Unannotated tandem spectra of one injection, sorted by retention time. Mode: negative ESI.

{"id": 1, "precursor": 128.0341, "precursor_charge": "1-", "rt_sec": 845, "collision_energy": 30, "x": [70.7717, 128.0344, 81.2029, 86.7095, 51.0306, 81.4603], "i": [100, 89, 39, 33, 31, 30]}

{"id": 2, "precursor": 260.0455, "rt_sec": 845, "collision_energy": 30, "x": [130.0166, 129.0198, 131.0122, 217.0328, 243.0307, 218.0309, 216.0385, 260.0466, 242.0346, 128.0235, 154.9914, 174.9973, 240.9881], "i": [100, 58, 27, 27, 14, 10, 9, 9, 8, 5, 2, 2, 1]}

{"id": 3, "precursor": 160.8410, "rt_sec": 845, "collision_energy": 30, "x": [160.8403, 132.9797, 116.9273, 101.0228, 99.0434, 120.9902, 131.9834, 59.0125, 57.0333, 105.0158, 146.9609, 115.0202, 72.9910, 65.0081, 55.0612], "i": [100, 14, 6, 5, 5, 4, 3, 3, 3, 3, 2, 2, 2, 2, 2]}

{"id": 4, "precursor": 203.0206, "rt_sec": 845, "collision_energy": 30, "x": [158.0108, 157.0152, 130.0166, 129.0197, 174.0240, 160.0268, 182.9860, 173.0269, 156.0178, 148.0262, 116.9945], "i": [100, 34, 18, 7, 3, 2, 2, 1, 1, 1, 1]}

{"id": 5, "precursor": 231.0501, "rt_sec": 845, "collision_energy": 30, "x": [231.0515, 86.0087, 87.0049, 210.9992, 190.9915, 115.9193, 99.9243, 100.0248, 101.0209, 144.9225, 143.9510, 182.9879, 116.9273, 187.8683, 102.0036, 200.0194, 146.0811, 168.8159, 151.8926], "i": [100, 6, 6, 5, 4, 4, 3, 3, 3, 2, 2, 2, 2, 2, 2, 2, 1, 1, 1]}

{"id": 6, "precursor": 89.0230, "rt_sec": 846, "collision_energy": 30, "x": [89.0232, 83.9753, 79.9245, 71.0509, 83.0767], "i": [100, 5, 4, 4, 4]}

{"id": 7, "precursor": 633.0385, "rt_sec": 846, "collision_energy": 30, "x": [408.9878, 428.9973, 448.9976, 469.0088, 402.9820, 573.0246, 613.0206, 489.0207], "i": [100, 96, 95, 84, 30, 25, 25, 19]}

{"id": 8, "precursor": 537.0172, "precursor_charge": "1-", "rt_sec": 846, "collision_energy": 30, "x": [372.9907, 352.9804, 392.9955, 436.9898, 413.0019, 322.9915, 456.9906, 390.9950, 170.9857, 353.9851, 432.7493, 497.0155, 514.3116, 320.9912, 71.0605], "i": [100, 97, 51, 21, 17, 14, 13, 13, 12, 12, 11, 11, 11, 10, 9]}

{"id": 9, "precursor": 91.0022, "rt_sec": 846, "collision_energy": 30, "x": [71.8142, 86.8675, 81.2960, 62.1271, 59.0245, 64.5060, 66.1592, 67.1800], "i": [100, 76, 72, 68, 68, 65, 63, 60]}

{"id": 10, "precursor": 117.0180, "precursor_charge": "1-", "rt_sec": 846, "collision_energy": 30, "x": [73.0277, 99.9243, 99.0079, 51.9633], "i": [100, 50, 25, 23]}

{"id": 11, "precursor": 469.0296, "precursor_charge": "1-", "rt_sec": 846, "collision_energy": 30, "x": [381.1169, 425.1068, 304.9994, 325.0106, 428.9913, 284.9978, 344.9818, 448.9893, 408.9872, 368.9874, 382.1146, 426.1071, 278.9841, 364.9799, 340.9814, 348.9912, 367.3391, 388.9861, 318.9770, 112.9848, 72.9827, 68.0826, 294.9868], "i": [100, 54, 20, 10, 10, 9, 9, 9, 8, 8, 8, 7, 7, 5, 5, 5, 4, 4, 3, 3, 3, 3, 3]}

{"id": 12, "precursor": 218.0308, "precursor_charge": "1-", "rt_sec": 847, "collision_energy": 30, "x": [218.0310, 87.0052, 172.0274, 173.0245, 86.0084, 200.0190, 144.0317, 145.0284, 201.0159, 171.0302], "i": [100, 6, 6, 5, 3, 2, 2, 2, 1, 1]}

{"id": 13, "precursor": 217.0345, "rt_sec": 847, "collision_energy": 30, "x": [217.0329, 172.0273, 86.0084, 87.0050, 200.0197, 144.0310, 171.0298, 199.0223, 71.0083, 143.0348, 130.0166, 176.9971, 197.0032, 115.8921, 131.0123], "i": [100, 9, 7, 6, 3, 3, 3, 2, 1, 1, 1, 1, 1, 1, 1]}

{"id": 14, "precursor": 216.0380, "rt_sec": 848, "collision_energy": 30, "x": [216.0385, 86.0085, 171.0303, 199.0218, 87.0051, 85.0125, 152.9959, 198.0274, 143.0364, 197.0005, 194.9862, 131.0123, 166.9917, 159.8945, 85.8883, 59.9915], "i": [100, 11, 8, 7, 4, 3, 3, 2, 2, 2, 2, 1, 1, 1, 1, 1]}

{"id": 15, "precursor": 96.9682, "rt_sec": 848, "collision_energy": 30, "x": [78.9574, 70.6296, 79.9556, 77.3164, 67.5265], "i": [100, 6, 6, 2, 2]}

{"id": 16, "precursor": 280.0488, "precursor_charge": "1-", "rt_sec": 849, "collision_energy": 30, "x": [131.0124, 218.0313, 130.0151, 149.0227, 260.9956, 219.0268, 258.9995, 240.9882, 148.0262, 133.0163, 217.0329, 192.9899, 262.0426, 176.9948, 147.0083, 243.1602, 238.9923, 71.9715, 144.0937], "i": [100, 82, 78, 67, 42, 37, 31, 29, 27, 24, 23, 16, 15, 15, 15, 14, 13, 11, 11]}

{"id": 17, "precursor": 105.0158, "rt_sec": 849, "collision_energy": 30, "x": [70.8553, 54.4075, 57.0345, 63.0752, 64.5261], "i": [100, 45, 44, 42, 42]}

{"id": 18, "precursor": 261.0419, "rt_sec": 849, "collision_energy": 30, "x": [130.0166, 131.0123, 218.0308, 129.0198, 217.0357, 243.0306, 261.0432, 244.0289, 219.0263, 216.0380, 242.0340, 240.9917], "i": [100, 66, 26, 26, 16, 11, 10, 9, 3, 2, 2, 1]}

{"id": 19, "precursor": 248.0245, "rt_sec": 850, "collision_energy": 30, "x": [202.0197, 174.0222, 218.0311, 203.0144, 175.0191, 219.0268, 217.0359, 131.0126, 201.0223, 173.0270, 220.0309, 102.9998, 130.0155, 228.9901, 226.9918, 231.0515, 102.0036, 176.9971, 115.0190, 221.0266, 117.0161, 112.9837, 87.0051, 156.0123, 188.9969, 230.0521, 178.9927, 198.9957, 184.0016, 88.0185, 155.0153], "i": [100, 87, 74, 62, 53, 48, 23, 20, 19, 19, 17, 16, 16, 12, 9, 8, 7, 6, 6, 6, 6, 6, 5, 5, 5, 4, 4, 4, 4, 3, 3]}

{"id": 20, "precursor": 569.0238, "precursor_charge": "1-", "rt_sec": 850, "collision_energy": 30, "x": [364.9856, 384.9914, 404.9924, 424.9997, 428.9828, 468.9991, 112.9837, 51.0558, 135.9795, 378.9813, 192.9899], "i": [100, 83, 72, 33, 17, 16, 14, 13, 13, 12, 12]}

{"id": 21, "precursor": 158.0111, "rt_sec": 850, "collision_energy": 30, "x": [130.0166, 131.0123, 158.0106, 114.9874, 129.0198, 102.9868, 92.9947, 86.9928, 113.0600, 97.0644, 139.0009, 123.1196, 69.0209], "i": [100, 95, 21, 12, 10, 9, 5, 4, 3, 3, 2, 2, 2]}

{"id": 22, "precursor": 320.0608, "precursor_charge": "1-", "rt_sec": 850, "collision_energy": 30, "x": [174.0240, 175.0192, 302.0492, 188.0391, 189.0355, 254.9864, 131.0123, 278.9886, 303.0487, 288.0338, 214.9942, 276.0549, 301.0570, 173.0269, 232.9823, 204.9881, 130.0166, 298.9917, 258.0414, 216.9874, 289.0333, 287.0395, 236.9968, 260.9996, 244.0293, 240.9882, 281.0061, 182.9879, 259.0390, 113.0703, 72.9851, 277.0495, 187.0431, 145.0284, 70.0326, 78.0915], "i": [100, 99, 87, 64, 44, 40, 37, 37, 32, 31, 31, 29, 27, 22, 22, 22, 20, 19, 17, 17, 17, 16, 14, 13, 13, 13, 12, 12, 12, 11, 11, 10, 10, 10, 8, 7]}

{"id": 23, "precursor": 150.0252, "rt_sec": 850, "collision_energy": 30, "x": [105.0158, 104.0197, 131.0121, 69.9771, 130.0154, 117.9704, 80.9667, 122.8596, 79.0326], "i": [100, 63, 42, 28, 26, 4, 4, 4, 4]}

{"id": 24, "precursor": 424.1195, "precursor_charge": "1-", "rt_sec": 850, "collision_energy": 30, "x": [424.1202, 381.1088, 364.9865, 404.9844, 384.9859, 278.9841, 242.9876, 360.9920, 132.1418, 324.9939, 256.9832, 204.9909], "i": [100, 4, 3, 2, 2, 1, 1, 1, 1, 1, 1, 1]}

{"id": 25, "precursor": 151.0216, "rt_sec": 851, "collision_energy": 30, "x": [105.0159, 131.0125, 104.0193, 130.0152, 70.9799, 94.9253, 149.0220, 122.1548, 120.1439, 78.0535], "i": [100, 38, 18, 12, 7, 4, 4, 4, 4, 3]}

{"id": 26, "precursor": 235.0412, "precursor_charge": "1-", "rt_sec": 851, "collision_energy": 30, "x": [102.9998, 218.0312, 217.0328, 189.0359, 214.9943, 102.0036, 188.0393, 194.9862, 159.0065, 174.0243, 131.0123, 158.0108, 150.9999, 104.0196, 173.0269, 175.0193, 89.0034, 170.9878, 105.0158, 216.0385, 191.0140, 133.1474, 107.0108], "i": [100, 68, 47, 45, 31, 22, 22, 18, 14, 10, 9, 9, 8, 8, 8, 7, 7, 7, 7, 5, 4, 4, 4]}

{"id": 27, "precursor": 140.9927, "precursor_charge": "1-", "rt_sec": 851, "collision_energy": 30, "x": [72.3529, 87.5597, 80.0473, 61.5960, 64.6369, 58.2153], "i": [100, 63, 62, 59, 58, 57]}

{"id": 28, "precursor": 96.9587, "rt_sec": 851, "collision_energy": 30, "x": [96.9584, 78.9574, 79.9556, 58.9398], "i": [100, 81, 5, 1]}

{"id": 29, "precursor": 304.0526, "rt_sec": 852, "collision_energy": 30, "x": [174.0242, 173.0269, 287.0394, 286.0415, 264.9900, 130.0166, 261.0436, 172.0296, 175.0193, 129.0198, 131.0123, 243.0308, 244.9830, 220.9830, 284.9978, 145.0284, 282.9824, 260.0464, 244.0293, 242.0348, 216.9874, 262.0386, 257.0457, 154.9915, 144.0314, 181.0084, 212.8015, 192.0347, 56.8910], "i": [100, 97, 72, 46, 22, 21, 19, 18, 17, 13, 13, 11, 11, 10, 9, 9, 8, 8, 7, 6, 6, 6, 6, 5, 5, 5, 4, 4, 4]}

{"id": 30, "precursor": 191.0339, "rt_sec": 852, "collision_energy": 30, "x": [102.9471, 146.9372, 58.9931, 130.0164, 170.9861, 87.9237, 103.9188, 111.0074, 105.0158, 129.0198, 131.0123, 57.9968, 145.0102, 142.9910, 127.0168, 133.0105, 174.0243], "i": [100, 30, 16, 7, 6, 5, 5, 3, 3, 3, 2, 2, 2, 2, 1, 1, 1]}

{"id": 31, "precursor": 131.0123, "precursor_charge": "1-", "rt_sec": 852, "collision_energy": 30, "x": [69.0318, 61.5831, 94.7379, 64.6546, 65.1561, 62.3530, 68.2887], "i": [100, 99, 91, 91, 83, 80, 76]}

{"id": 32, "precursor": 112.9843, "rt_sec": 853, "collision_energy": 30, "x": [68.9943, 112.9848, 64.9445, 56.9203], "i": [100, 4, 2, 2]}

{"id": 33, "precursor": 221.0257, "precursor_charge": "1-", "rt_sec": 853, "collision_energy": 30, "x": [175.0191, 174.0239, 89.0035, 131.0121, 176.0184, 154.9915, 191.0140, 145.0284, 130.0152, 113.0008, 103.9190, 144.0314, 185.8742, 160.9855, 157.0077], "i": [100, 37, 18, 14, 11, 9, 9, 9, 7, 5, 3, 3, 3, 2, 2]}

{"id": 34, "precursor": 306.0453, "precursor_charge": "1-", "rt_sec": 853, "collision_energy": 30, "x": [175.0192, 174.0241, 288.0334, 287.0388, 289.0325, 131.0122, 262.0389, 266.9870, 130.0164, 244.0258, 173.0265, 263.0363, 264.9923, 243.0307, 218.0310, 245.0230, 145.0284, 261.0436, 216.9874, 284.9978, 192.9873, 181.0084, 220.9830], "i": [100, 87, 69, 26, 22, 22, 21, 17, 13, 12, 12, 9, 5, 5, 5, 5, 4, 3, 3, 3, 2, 2, 2]}

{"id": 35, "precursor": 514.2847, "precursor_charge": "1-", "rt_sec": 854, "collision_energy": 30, "x": [514.2893, 350.9847, 414.9833, 454.9864, 322.9915], "i": [100, 1, 1, 1, 1]}

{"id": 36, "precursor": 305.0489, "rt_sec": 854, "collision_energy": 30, "x": [174.0242, 287.0393, 175.0191, 288.0335, 173.0268, 262.0385, 130.0166, 264.9903, 261.0428, 131.0126, 244.0291, 286.0403, 244.9830, 243.0307, 284.9933, 145.0284, 216.9904, 201.0159, 218.0310, 181.0061, 220.9830, 258.0414, 144.0314, 129.0198, 154.9915, 172.0317, 80.9260, 225.0003], "i": [100, 51, 50, 48, 36, 17, 15, 13, 12, 12, 10, 9, 7, 7, 6, 6, 4, 4, 4, 4, 4, 4, 3, 3, 3, 3, 2, 2]}

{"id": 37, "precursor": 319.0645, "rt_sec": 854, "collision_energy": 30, "x": [174.0240, 278.9849, 301.0513, 188.0394, 298.9953, 173.0269, 175.0193, 302.0504, 130.0166, 189.0363, 287.0395, 214.9942, 254.9864, 288.0338, 232.9823, 238.9923, 275.0573, 258.9995, 187.0431, 290.9867, 300.0587, 129.0198, 194.9862, 182.9855, 244.0256, 202.9929, 234.9989, 286.0412, 276.0549, 243.0308, 252.9900, 270.9797, 241.9884, 131.0123, 72.9833, 86.9082], "i": [100, 70, 64, 63, 53, 46, 42, 39, 38, 37, 33, 33, 31, 25, 24, 23, 21, 20, 19, 19, 19, 18, 18, 17, 16, 16, 15, 13, 13, 13, 12, 12, 11, 11, 10, 10]}

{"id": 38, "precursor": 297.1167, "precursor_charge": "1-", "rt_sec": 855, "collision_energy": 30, "x": [297.1175, 256.9826, 276.9856, 112.9837, 96.9584, 216.9904, 248.9960, 228.9868, 233.1544, 240.2059, 68.9942], "i": [100, 6, 5, 2, 2, 2, 2, 1, 1, 1, 1]}

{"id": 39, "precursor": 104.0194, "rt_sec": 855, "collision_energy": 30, "x": [55.3429, 61.8540], "i": [100, 95]}

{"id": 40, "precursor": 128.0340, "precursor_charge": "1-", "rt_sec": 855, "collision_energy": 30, "x": [128.0344, 113.0304, 87.9230, 125.8491], "i": [100, 47, 43, 41]}

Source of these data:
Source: Homo sapiens
Acquired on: Agilent 6545 QTOF
Study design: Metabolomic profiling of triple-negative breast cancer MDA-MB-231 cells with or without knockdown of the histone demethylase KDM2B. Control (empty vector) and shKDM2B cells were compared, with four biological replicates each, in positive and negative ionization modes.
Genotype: control (empty vector)
Extract: 80% methanol
Strain: MDA-MB-231
Material: breast cancer cells
Sample: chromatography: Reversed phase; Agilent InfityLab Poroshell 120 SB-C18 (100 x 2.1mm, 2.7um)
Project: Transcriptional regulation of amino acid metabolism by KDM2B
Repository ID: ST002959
